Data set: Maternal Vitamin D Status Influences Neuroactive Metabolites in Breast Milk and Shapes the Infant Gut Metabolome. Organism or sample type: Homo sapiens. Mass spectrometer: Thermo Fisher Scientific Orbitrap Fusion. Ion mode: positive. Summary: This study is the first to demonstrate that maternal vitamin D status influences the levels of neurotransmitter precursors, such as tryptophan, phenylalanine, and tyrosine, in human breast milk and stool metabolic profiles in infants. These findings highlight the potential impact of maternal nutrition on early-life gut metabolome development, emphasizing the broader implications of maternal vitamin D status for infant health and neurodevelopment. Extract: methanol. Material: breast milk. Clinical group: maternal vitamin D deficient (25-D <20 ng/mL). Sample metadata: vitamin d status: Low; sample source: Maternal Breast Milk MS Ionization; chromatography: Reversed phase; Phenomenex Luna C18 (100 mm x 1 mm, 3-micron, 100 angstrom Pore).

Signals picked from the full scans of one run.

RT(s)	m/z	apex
1071	362.1812	1.2e4
1072	199.9879	6.3e4
1072	345.1542	1.2e4
1073	111.9845	3.0e4
1073	159.9618	1.5e4
1074	390.2121	1.3e4
1075	279.0933	3.8e4
1076	100.0140	1.3e4
1076	398.3273	1.3e4
1079	176.1182	9.2e4
1079	371.3007	6.6e4
1079	397.3242	3.7e4
1080	371.3650	1.7e4
1081	313.2373	3.1e4
1081	409.2794	1.7e4
1082	426.3059	1.5e4
1083	431.2613	1.4e4
1085	340.1206	1.9e4
1085	293.1089	1.5e4
1085	339.1127	3.2e4
1085	342.1209	2.8e4
1086	371.3426	1.7e4
1086	371.3003	5.2e4
1086	314.0002	1.8e4
1091	112.5197	1.3e4
1092	371.3002	5.9e4
1092	325.2009	1.4e4
1092	167.1431	1.2e4
1092	371.3663	1.5e4
1095	156.9660	3.2e4
1095	371.3437	2.0e4
1096	371.2921	1.7e4
1096	285.0658	1.4e4
1096	117.9595	4.6e4
1096	289.2161	2.1e4
1100	255.1591	2.3e4
1102	294.2638	6.7e4
1103	271.1879	9.2e4
1103	516.2374	2.1e4
1105	371.3286	6.5e4
1105	201.9757	1.8e4
1105	225.1961	1.8e4
1105	371.2274	1.8e4
1106	172.1696	3.5e4
1106	187.9567	1.6e4
1106	139.0179	2.6e4
1106	371.2645	1.5e4
1107	216.1383	2.4e4
1107	295.7542	1.2e4
1108	225.1485	3.8e4
1108	215.9784	1.8e4
1108	129.0699	1.7e4
1108	372.3040	1.5e4
1108	588.4936	1.4e4
1109	543.2850	1.4e4
1109	112.5196	1.2e4
1111	371.2632	1.3e4
1112	371.3006	5.6e4
1113	184.9609	3.5e4
1114	371.3277	5.9e4
1115	307.2267	1.9e4
1116	371.3005	7.0e4
1116	371.3660	1.6e4
1116	161.0961	1.2e4
1116	227.9828	3.4e4
1118	371.3670	1.5e4
1118	315.2530	1.1e4
1119	333.2634	4.6e4
1119	297.2424	2.6e4
1119	279.2318	1.8e4
1120	372.3040	1.7e4
1121	186.1853	2.0e4
1123	371.3290	5.9e4
1124	225.1121	1.3e4
1124	190.1339	8.9e4
1125	371.3005	6.6e4
1126	371.3680	1.4e4
1126	101.5088	1.2e4
1126	371.2921	2.0e4
1126	153.1274	1.5e4
1126	165.9829	2.9e4
1127	389.3454	2.3e4
1128	298.0973	1.2e4
1129	326.0923	2.3e4
1129	424.2016	1.4e4
1129	257.0709	8.7e4
1129	409.2711	2.3e4
1129	281.0947	2.2e4
1129	138.9953	1.4e4
1129	256.1124	1.3e4
1130	381.1797	2.4e4
1130	641.3940	1.1e4
1131	371.3631	1.6e4
1131	181.9883	1.2e4
1131	125.9863	2.0e4
1132	283.0704	2.9e4
1132	167.0128	2.7e4
1132	335.0482	1.6e4
1132	112.5197	1.4e4
1132	145.1012	1.3e4
1132	189.0910	1.1e4
1134	146.0600	1.2e4
1134	371.3005	5.7e4
1135	371.3289	6.7e4
1135	172.1696	2.1e4
1135	213.1486	1.2e4
1135	111.5220	3.2e4
1135	173.0784	1.9e4
1137	100.5100	6.7e4
1137	371.3356	2.8e4
1137	202.1802	4.8e4
1138	371.3005	7.4e4
1138	226.1226	2.3e4
1140	369.3189	1.1e4
1141	371.3440	1.6e4
1142	516.2373	1.9e4
1143	371.3314	5.2e4
1144	371.2269	1.7e4
1145	372.3037	1.3e4
1145	371.3288	6.6e4
1145	273.2060	1.1e4
1146	243.0837	1.7e4
1146	150.0267	1.3e4
1146	368.0189	1.5e4
1147	223.0964	4.1e4
1147	313.2372	4.3e4
1147	198.1853	2.6e4
1148	331.2478	5.8e4
1148	295.2267	3.2e4
1148	177.0546	6.3e4
1149	372.3041	1.7e4
1150	255.1591	1.7e4
1152	371.3006	7.2e4
1152	191.1372	2.5e4
1152	371.2912	1.6e4
1152	371.3679	1.5e4
1152	112.5197	1.3e4
1154	371.4001	1.2e4
1156	160.9837	1.2e4
1156	372.3040	1.6e4
1156	311.2216	1.3e4
1159	371.2641	1.9e4
1159	309.1695	1.6e4
1160	129.0546	1.0e5
1162	251.2005	3.5e4
1162	372.3038	1.7e4
1163	179.1430	1.3e4
1164	249.1849	1.9e4
1164	371.3006	6.2e4
1165	372.3035	1.7e4
1166	201.9757	1.7e4
1166	255.1227	1.3e4
1166	258.8865	1.2e4
1167	333.1672	1.3e4
1169	371.3287	6.1e4
1169	179.1067	4.2e4
1170	232.9801	1.1e4
1171	306.6909	1.3e4
1171	371.3650	1.5e4
1172	255.1954	1.4e4
1174	252.1230	4.2e4
1174	233.9924	2.7e4
1174	372.3041	1.6e4
1175	252.9971	5.3e4
1175	232.9940	2.0e4
1175	251.0001	8.6e4
1175	372.0658	5.2e4
1175	471.9301	1.8e4
1175	234.9907	1.2e4
1175	332.9991	3.1e4
1176	174.9921	1.4e4
1177	332.0054	2.9e4
1177	473.9270	1.6e4
1178	348.9901	1.2e4
1178	376.0597	1.7e4
1178	350.9871	1.5e4
1178	112.5196	1.2e4
1180	371.2641	1.4e4
1181	371.3283	6.8e4
1181	167.9986	1.9e4
1181	341.1283	1.8e4
1182	371.3006	6.6e4
1182	293.2111	1.8e4
1183	275.2005	1.3e4
1184	184.0051	5.9e4
1185	377.2557	2.3e4
1185	193.0853	1.3e4
1185	183.0087	1.3e4
1186	339.6848	1.6e4
1186	230.1539	1.2e4
1186	557.2608	1.1e4
1186	416.2563	1.2e4
1187	376.2721	6.1e4
1187	400.2477	2.2e4
1187	371.3647	1.3e4
1187	376.3454	1.2e4
1188	129.0546	9.4e4
1188	121.0648	3.1e4
1188	582.8578	1.7e4
1188	257.6198	8.6e4
1188	414.2150	8.3e4
1188	348.1216	7.0e4
1188	403.2183	6.9e4
1188	402.7148	5.2e4
1188	246.1118	3.2e4
1188	207.6068	2.9e4
1188	453.7891	1.6e4
1189	371.3290	7.8e4
1189	395.2327	7.2e4
1189	475.1758	6.5e4
1189	444.2965	6.1e4
1189	405.2167	5.5e4
1189	235.6079	3.5e4
1189	434.3121	3.0e4
1189	258.6175	3.0e4
1189	591.8446	2.9e4
1189	463.3274	2.7e4
1189	239.1030	1.6e4
1189	590.8434	1.6e4
1189	378.3105	1.3e4
1189	590.3402	1.3e4
1189	374.2233	1.3e4
1189	216.6121	3.4e4
1189	401.7472	2.4e4
1189	449.3482	2.1e4
1189	419.3014	1.9e4
1189	307.2478	1.9e4
1189	432.1789	1.6e4
1189	235.1086	1.5e4
1189	400.7177	1.5e4
1189	224.5983	1.4e4
1190	215.5930	3.0e4
1190	254.1185	1.6e4
1190	224.0944	1.4e4
1190	402.7447	1.2e4
1190	475.3637	1.2e4
1190	407.3013	1.2e4
1190	291.1932	1.2e4
1191	493.1863	1.8e4
1191	220.1314	1.2e4
1192	468.3078	1.3e4
1192	112.5197	1.3e4
1193	237.6082	4.6e4
1193	377.2557	3.3e4
1193	588.3974	1.4e4
1196	376.2442	1.8e4
1197	371.3289	7.1e4
1197	371.2275	1.7e4
1197	371.3440	1.3e4
1198	372.3038	1.4e4
1198	345.1460	1.2e4
1201	387.1929	4.7e4
1201	371.3004	6.8e4
1201	371.3638	1.4e4
1202	371.2665	1.3e4
1203	371.3393	2.6e4
1203	346.1074	1.8e4
1203	193.0853	1.7e4
1205	372.3037	1.7e4
1205	371.3679	1.2e4
1205	313.2372	1.2e4
1205	159.1492	2.4e4
1206	102.0339	2.3e4
1207	371.3288	6.7e4
1208	369.3191	1.3e4
1208	112.5194	1.2e4
1210	371.2916	1.8e4
1210	371.3654	1.6e4
1210	343.2663	2.5e4
1212	112.5196	1.6e4
1212	270.0549	1.9e4
1213	371.3000	6.0e4
1213	183.1380	1.9e4
1213	253.1798	1.5e4
1213	201.9757	1.5e4
1213	311.0813	2.0e4
1213	191.1794	1.9e4
1214	209.1900	3.2e4
1214	223.1692	1.8e4
1216	371.3005	7.0e4
1218	432.2377	3.8e4
1218	175.1117	1.9e4
1218	460.2689	1.8e4
1218	431.1907	1.3e4
1218	178.1226	1.3e4
1220	306.2638	2.3e4
1220	448.2173	1.4e4
1221	295.1903	4.9e4
1221	217.0853	2.4e4
1221	183.0805	2.5e4
1221	392.1364	1.4e4
1222	394.1069	1.7e4
1222	299.0813	2.2e4
1224	112.5196	1.2e4
1225	371.3002	6.0e4
1225	371.4002	1.3e4
1230	112.5196	1.2e4
1231	371.3481	1.1e4
1232	288.2532	1.7e4
1232	372.3037	1.5e4
1232	371.2637	1.4e4
1232	173.1172	1.3e4
1233	277.2162	3.8e4
1233	311.0813	2.5e4
1233	250.1186	2.2e4
1233	213.1486	2.0e4
1234	335.2193	2.8e4
1234	371.3437	1.4e4
1234	371.3288	7.0e4
1234	330.2638	3.0e4
1234	240.1805	1.6e4
1234	410.1832	1.4e4
1236	371.2998	5.4e4
1236	195.1380	4.1e4
1236	371.3676	1.5e4
1237	357.1232	1.6e4
1237	372.3036	1.7e4
1238	233.1536	1.4e4
1239	391.1076	1.4e4
1239	371.3006	7.1e4
1239	251.1641	4.5e4
1239	201.9757	1.5e4
1239	112.5197	1.2e4
1241	371.2929	2.0e4
1242	415.2113	1.7e4
1243	388.2539	2.2e4
1243	112.5196	1.2e4
1244	158.0965	1.9e4
1244	313.0969	1.4e4
1244	371.3289	7.7e4
1244	224.1182	1.7e4
1244	369.3191	1.3e4
1246	174.1277	3.4e4
1246	182.9618	1.5e4
1247	178.9907	1.6e4
1247	201.9756	1.3e4
1247	219.1743	1.6e4
1248	371.3008	7.3e4
1248	185.1536	1.3e4
1250	201.9756	1.3e4
1251	112.5197	1.4e4
1251	286.9062	1.1e4
1252	372.3036	1.5e4
1254	306.6910	2.0e4
1254	219.1128	3.6e4
1254	517.2272	1.2e4
1255	534.2538	1.8e4
1255	371.3005	7.5e4
1257	372.3038	1.8e4
1257	371.2640	1.5e4
1257	195.1016	1.5e4
1258	210.1852	4.9e4
1258	244.2271	3.6e4
1259	225.1849	1.2e4
1260	284.9108	2.7e4
1260	372.3040	2.1e4
1260	371.4012	1.1e4
1261	243.1954	2.0e4
1264	369.3189	1.2e4
1266	371.3289	6.8e4
1266	371.2929	2.0e4
1267	147.0652	9.5e4
1267	201.9757	1.5e4
1268	371.3007	8.1e4
1268	371.3655	1.9e4
1270	371.3692	1.4e4
1271	471.2456	1.8e4
1271	432.2799	1.7e4
1273	192.1383	1.4e4
1274	170.0964	8.6e4
1275	246.1615	1.4e4
1276	267.6099	2.0e4
1276	371.3650	1.9e4
1276	371.4019	1.4e4
1278	371.3006	9.0e4
1280	255.1479	3.4e4
1280	149.0597	1.3e4
1280	369.3194	1.2e4
1281	526.2920	1.6e4
1281	371.3445	1.4e4
1281	371.2890	1.3e4
1281	315.2530	1.2e4
1282	111.5220	3.2e4
1283	521.3425	7.4e4
1283	288.6333	1.9e4
1284	371.3403	1.9e4
1284	371.3985	1.1e4
1285	293.2110	3.2e4
1285	371.3634	1.4e4
1285	502.2922	4.1e4
1285	311.2216	1.9e4
1288	371.3006	7.8e4
1288	218.1652	1.7e4
1288	306.1897	4.6e4
1289	224.1182	1.7e4
1289	190.1339	1.4e4
1289	369.3195	1.1e4
1289	610.3630	2.0e4
1290	305.6913	1.5e4
1291	546.4873	2.5e4
